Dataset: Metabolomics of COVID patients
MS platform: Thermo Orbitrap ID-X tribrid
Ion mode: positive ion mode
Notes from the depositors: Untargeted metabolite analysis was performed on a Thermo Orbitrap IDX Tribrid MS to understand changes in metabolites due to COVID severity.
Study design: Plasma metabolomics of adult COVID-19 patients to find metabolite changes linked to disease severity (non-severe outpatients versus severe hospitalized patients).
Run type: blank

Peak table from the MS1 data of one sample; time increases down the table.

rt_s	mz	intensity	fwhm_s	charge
700	179.1064	2.5e5	5	-
700	181.1223	2.3e5	5	-
701	183.1013	4.2e5	2	-
701	137.0629	2.7e5	13	-
701	241.2163	2.5e5	12	-
701	343.2934	7.5e5	7	-
701	169.0857	4.9e5	5	-
701	397.3014	3.6e5	8	-
701	354.3268	2.6e5	7	-
701	167.1430	2.5e5	6	-
701	116.9482	1.7e6	156	-
701	236.0716	2.5e5	6	-
701	378.2485	2.2e5	13	-
701	229.1799	2.2e5	4	-
702	381.2972	1.7e6	8	-
702	90.9488	5.1e5	3	-
702	359.3153	2.9e5	5	-
702	327.1416	3.2e5	16	-
702	225.0910	2.9e5	31	-
702	325.3086	2.9e5	5	-
702	283.1517	2.8e5	10	-
702	181.0494	2.8e5	3	-
702	119.0857	2.8e5	21	-
702	360.2380	2.3e5	4	-
703	87.0806	3.4e6	2	-
703	357.3092	5.5e5	12	-
703	332.3312	3.4e5	6	-
703	415.3205	3.3e5	4	-
703	297.2035	3.3e5	3	-
704	105.0398	6.6e5	27	-
704	205.0857	4.1e5	4	-
704	380.2658	2.8e5	12	-
704	151.0452	2.7e5	15	-
704	436.3420	3.0e5	7	-
704	322.3469	2.2e5	12	-
705	459.2588	2.8e5	4	-
705	163.0390	1.2e6	7	-
705	343.2933	6.3e5	4	-
705	167.0339	5.0e5	4	-
705	261.1484	4.9e5	5	-
705	71.0858	4.9e5	5	-
705	357.1882	4.6e5	6	-
705	475.2371	4.4e5	8	-
705	326.3782	4.0e5	6	-
705	293.2452	3.1e5	9	-
705	197.1169	2.5e5	6	-
705	381.3069	2.4e5	12	-
706	70.9807	1.8e6	6	-
706	399.3256	4.6e5	15	-
706	431.3732	2.5e5	5	-
706	104.9635	2.4e5	6	-
706	445.2775	6.4e5	12	-
706	325.3094	3.0e5	3	-
706	325.3033	5.3e5	8	-
706	113.1326	4.5e5	5	-
706	99.0442	3.2e5	22	-
706	464.3732	3.2e5	5	-
706	220.9424	2.3e5	9	-
707	259.1903	3.2e5	7	-
707	522.4315	2.7e5	6	-
707	397.2197	2.8e5	7	-
707	457.2408	2.5e5	3	-
708	371.3153	8.9e5	5	-
708	439.3185	3.1e5	4	-
708	432.3865	2.4e5	4	-
708	393.2974	1.0e6	6	1
708	121.0166	3.6e5	24	-
708	374.2534	2.3e5	5	-
709	119.0190	2.2e6	57	-
709	73.0137	4.2e5	6	-
709	230.9662	3.9e5	22	-
709	228.2322	2.7e5	35	-
709	402.3289	3.3e5	5	-
709	307.1516	2.9e5	21	-
709	378.2485	2.9e5	4	-
709	423.2351	2.7e5	4	-
709	195.1016	2.6e5	11	-
709	283.1515	2.6e5	3	-
709	343.2935	6.3e5	7	-
709	169.0858	5.9e5	4	-
709	102.0119	2.9e5	33	-
709	325.3657	2.3e5	8	-
710	205.0858	3.8e5	5	-
710	417.3362	8.0e5	8	-
710	325.3036	4.9e5	6	-
710	325.2809	4.1e5	4	-
710	348.2380	2.7e5	14	-
710	315.2531	2.3e6	32	-
710	336.3261	6.5e5	4	1
710	68.9824	5.4e5	24	-
710	338.3418	2.7e5	10	-
711	179.1065	2.5e5	6	-
711	129.0033	2.2e5	2	-
711	181.1223	2.3e5	11	-
712	205.0858	4.2e5	4	-
712	130.9652	3.1e5	13	-
712	325.2739	2.7e5	4	-
712	413.2928	2.6e5	12	-
712	313.1622	2.4e5	10	-
712	353.3026	2.4e5	5	-
712	423.1988	2.3e5	6	-
712	214.9176	3.6e5	12	-
712	298.3469	3.4e5	26	-
712	411.3074	3.2e5	31	-
712	418.3394	2.4e5	7	-
712	397.3013	4.2e5	8	-
712	174.1278	4.0e5	4	-
712	365.1933	2.9e5	18	-
712	354.3268	2.6e5	30	-
712	249.1824	2.1e5	6	-
713	253.2526	2.2e6	49	1
713	207.1591	2.2e5	7	-
713	324.3626	8.1e5	24	-
713	311.1467	7.1e5	35	-
713	183.1015	4.0e5	10	-
714	357.3093	6.2e5	8	-
714	401.3413	5.1e5	23	-
714	358.3026	3.2e5	19	-
714	299.0614	2.6e5	9	-
714	250.9923	2.6e5	18	-
714	488.3303	2.5e5	4	-
714	453.2094	2.3e5	7	-
714	193.1205	2.2e5	8	-
714	211.0577	2.2e5	10	-
714	169.0859	4.9e5	5	-
714	295.2269	2.7e5	4	-
714	397.2195	2.4e5	12	-
714	70.9807	1.6e6	16	-
714	75.0443	3.5e5	12	-
714	380.2650	3.1e5	2	-
715	153.0910	3.1e5	47	-
715	435.3473	3.1e5	6	-
715	311.1831	2.8e5	4	-
715	353.1570	5.0e5	26	-
715	205.0856	2.9e5	3	-
715	429.2822	2.7e5	10	-
716	383.1675	3.5e5	9	-
716	235.0940	2.3e5	7	-
716	89.0419	3.2e6	4	-
716	226.0975	1.9e6	33	1
716	496.3397	7.8e5	10	-
716	338.2384	7.0e5	17	-
716	183.1015	3.5e5	4	-
716	672.6214	3.2e5	18	-
716	94.0653	2.7e5	17	-
716	334.2225	2.7e5	14	-
716	322.3470	2.6e5	8	-
717	220.9425	2.6e5	3	-
717	376.2329	2.6e5	5	-
717	108.0809	2.4e5	5	-
717	395.1675	2.3e5	11	-
717	284.2948	2.2e5	7	-
717	337.2350	2.7e6	35	-
717	425.2145	4.1e5	28	-
717	280.1392	2.9e5	8	-
717	179.1066	2.5e5	2	-
718	316.2564	6.2e5	12	-
718	417.3212	4.3e5	20	-
718	397.3013	2.8e5	9	-
718	139.1117	2.8e5	16	-
718	205.0859	4.9e5	4	-
718	269.0996	3.1e5	11	-
718	215.1272	2.3e5	4	-
718	250.9923	2.9e5	10	-
718	420.2954	2.3e5	4	-
718	167.1430	2.2e5	14	-
719	343.2935	6.0e5	6	-
719	348.2645	2.7e5	7	-
719	286.0978	4.2e5	5	-
719	249.1824	2.2e5	4	-
720	325.1623	6.6e5	12	-
720	173.0287	2.4e5	6	-
720	119.0190	2.1e6	16	-
720	205.0855	3.7e5	2	-
720	256.2635	2.8e5	20	-
720	335.2558	2.7e5	17	-
720	211.1310	2.7e5	9	-
721	169.0859	6.2e5	9	-
721	241.2162	2.4e5	8	-
721	434.3558	6.4e5	3	-
721	385.1831	3.7e5	11	-
721	367.2091	2.8e5	20	-
721	114.0915	2.1e5	3	-
722	313.1623	2.7e5	28	-
722	269.1723	2.5e5	2	-
722	228.1958	2.3e5	8	-
722	353.2854	2.3e5	3	-
722	177.0546	2.2e5	21	-
722	392.2640	2.9e5	7	-
722	134.0380	2.5e5	15	-
722	432.3865	2.3e5	15	-
722	341.1935	2.3e5	4	-
722	120.1020	2.1e6	7	-
722	343.2936	8.2e5	6	-
722	277.1410	2.6e5	6	-
723	183.0805	5.2e5	29	-
723	443.2982	3.3e5	11	-
723	311.1830	2.6e5	17	-
723	335.2196	2.4e5	16	-
723	450.3576	2.2e5	9	-
723	195.1380	2.2e5	15	-
723	410.3140	1.5e6	91	-
723	123.9828	2.3e5	6	-
723	420.3403	2.3e5	4	-
724	297.2790	6.0e5	36	-
724	297.1310	5.7e5	33	-
724	230.1444	4.4e5	5	-
724	515.4236	3.5e5	5	-
724	217.1047	3.2e5	28	-
724	427.1937	2.8e5	21	-
724	100.1123	2.4e5	12	-
724	383.3125	2.3e5	25	-
724	220.9425	2.3e5	8	-
724	70.9807	1.6e6	2	-
724	205.0859	4.7e5	4	-
724	231.1592	3.5e5	6	-
724	267.1567	3.0e5	12	-
724	207.1591	2.6e5	7	-
724	225.0911	2.3e5	4	-
724	441.3551	4.9e5	5	-
724	119.0856	2.9e5	15	-
725	419.3518	1.0e6	5	1
725	357.3091	7.3e5	6	-
725	183.1015	4.3e5	6	-
725	380.2642	2.7e5	9	-
725	179.1065	2.6e5	3	-
725	281.0997	2.4e5	7	-
725	420.2956	2.6e5	10	-
725	248.1129	2.6e5	23	-
725	388.2693	2.4e5	64	-
726	239.0890	4.5e5	6	-
726	313.1259	2.7e5	14	-
726	393.2975	2.3e5	5	-
726	120.1020	2.3e6	2	-
726	439.2302	3.9e5	21	-
726	250.2610	2.7e5	9	-
726	353.1936	2.5e5	16	-
726	397.3016	2.4e5	9	-
726	180.1362	2.2e5	16	-
726	360.2438	2.2e5	6	-
726	529.4396	3.6e5	12	-
726	157.0838	2.5e5	31	-
726	179.1062	2.5e5	2	-
727	205.0859	5.6e5	8	-
727	334.2225	3.6e5	9	-
727	453.2095	2.4e5	20	-
727	223.1306	2.3e5	15	-
727	130.0652	3.3e5	12	-
727	515.4236	2.7e5	2	-
727	269.1721	2.4e5	3	-
727	108.0809	2.2e5	4	-
727	177.0546	2.2e5	4	-
728	311.1103	2.4e5	14	-
728	151.1481	2.6e5	36	-
728	423.1988	2.6e5	20	-
728	250.9923	2.3e5	3	-
728	322.2225	2.2e5	4	-
728	105.0398	6.3e5	13	-
728	169.0859	4.9e5	6	-
728	369.1882	3.5e5	38	-
729	393.3162	5.9e5	16	-
729	183.1015	3.9e5	6	-
729	327.1416	3.5e5	48	-
729	120.1020	2.4e6	3	-
729	325.2717	7.8e5	20	-
729	109.0649	4.0e5	12	-
729	522.9332	2.7e5	6	-
729	237.1489	2.5e5	6	-
730	457.2408	3.1e5	16	-
730	369.1519	2.9e5	23	-
730	221.1512	2.7e5	31	-
730	181.1223	2.7e5	30	-
730	434.2747	2.6e5	13	-
730	437.2145	2.4e5	8	-
730	665.5695	2.2e5	14	-
730	397.1832	5.1e5	13	-
730	309.1310	4.7e5	51	-
730	303.2895	4.2e5	19	-
730	100.1123	2.9e5	17	-
730	130.9652	2.8e5	25	-
730	91.9567	2.4e5	8	-
730	415.1938	2.3e5	16	-
730	495.2567	2.2e5	4	-
731	307.2609	1.3e6	52	-
731	522.4317	4.4e5	15	-
731	401.2145	2.2e5	13	-
731	284.2951	2.2e5	3	-
731	341.1571	6.6e5	103	-
731	671.6185	5.4e5	27	-
731	357.3089	5.2e5	3	-
731	169.0857	4.9e5	3	-
731	281.1361	4.4e5	13	-
731	318.3155	2.4e5	6	-
731	437.4351	2.3e5	6	-
731	274.2095	2.1e5	5	-
732	183.1014	4.3e5	2	-
732	309.1674	3.5e5	10	-
732	243.0838	2.3e5	5	-
732	360.2440	2.2e5	10	-
732	413.2145	4.2e5	32	-
732	459.4172	3.8e5	5	-
732	207.1591	2.8e5	7	-
732	515.4241	2.6e5	4	-
732	455.2253	3.3e5	6	-
732	371.1675	3.1e5	16	-
733	355.1728	5.5e5	22	-
733	323.1467	5.2e5	25	-
733	339.1414	4.9e5	18	-
733	379.1727	2.5e5	12	-
733	213.1849	2.5e5	11	-
733	349.1986	2.3e5	2	-
733	399.1988	4.3e5	26	-
733	409.1833	2.3e5	7	-
733	413.1781	2.3e5	10	-
733	197.1169	2.3e5	7	-
734	136.0216	5.9e5	35	-
734	381.1883	5.1e5	30	-
734	337.1623	3.9e5	30	-
734	251.0890	3.1e5	10	-
734	150.0267	2.8e5	33	-
734	417.3060	2.7e5	6	-
734	269.1725	2.7e5	5	-
734	307.1517	2.6e5	18	-
734	325.1259	2.6e5	31	-
734	354.3366	1.1e6	5	-
734	359.2404	9.6e5	22	-
734	367.3182	4.3e5	5	-
734	385.2799	3.8e5	7	-
734	376.3185	3.6e5	5	-
734	343.1938	3.3e5	6	-
734	195.1379	2.6e5	6	-
734	459.2933	2.4e5	22	-
734	467.2614	2.2e5	2	-
734	373.2246	1.2e6	6	-
734	295.1153	4.7e5	31	-
734	397.2197	2.6e5	27	-
734	371.2243	2.2e5	5	-
734	173.0288	2.2e5	8	-
735	341.1986	7.5e5	7	-
735	357.3092	6.2e5	4	-
735	407.3319	4.9e5	16	-
735	359.3339	4.4e5	10	-
735	441.2094	3.1e5	26	-
735	415.2302	2.9e5	31	-
735	441.2459	2.9e5	10	-
735	181.0494	2.4e5	5	-
735	225.0911	2.3e5	6	-
735	120.1020	2.6e6	8	-
735	371.3004	1.0e6	7	1
735	343.1727	5.6e5	31	-
735	367.1726	4.4e5	28	-
735	423.2354	3.2e5	26	-
735	339.1778	3.1e5	37	-
735	405.2510	2.8e5	8	-
735	355.3399	2.7e5	5	-
735	296.1914	2.4e5	29	-
735	269.0995	2.2e5	10	-
736	369.2311	2.3e6	7	1
736	355.2521	1.2e6	6	-
736	375.2202	5.4e5	7	-
736	413.3242	3.5e5	14	-
736	183.1015	3.4e5	3	-
736	607.4975	3.4e5	5	-
736	374.2281	3.3e5	6	-
736	395.3332	3.1e5	26	-
736	348.2381	2.8e5	16	-
736	403.2902	2.8e5	7	-
736	429.2094	2.4e5	31	-
736	389.3112	4.0e5	6	-
736	279.1204	3.5e5	8	-
736	187.1329	3.2e5	3	-
736	225.1462	2.9e5	35	-
736	70.9807	1.6e6	13	-
736	323.2259	1.5e6	6	1
736	357.3086	4.3e5	2	-
736	139.0754	3.2e5	82	-
736	395.2040	3.2e5	12	-
736	341.2364	3.1e5	7	-
736	323.1831	2.9e5	29	-
736	163.1118	2.8e5	8	-
736	477.2929	2.5e5	5	-
736	125.0962	2.5e5	44	-
736	395.1676	2.4e5	20	-
737	345.3358	4.5e5	29	-
737	183.1014	3.2e5	2	-
737	334.3082	2.7e5	4	-
737	536.3664	2.7e5	4	-
737	356.2555	2.7e5	6	-
737	429.2999	2.2e5	13	-
737	340.3574	4.6e5	4	-
737	205.0859	4.4e5	6	-
737	345.3455	2.3e5	6	-
737	167.1431	2.3e5	5	-
738	353.2663	3.5e5	35	-
738	351.1778	3.3e5	28	-
738	409.2196	2.7e5	48	-
738	267.1567	2.7e5	16	-
738	281.1724	3.1e5	7	-
738	199.1693	2.9e5	25	-
738	249.1825	2.5e5	15	-
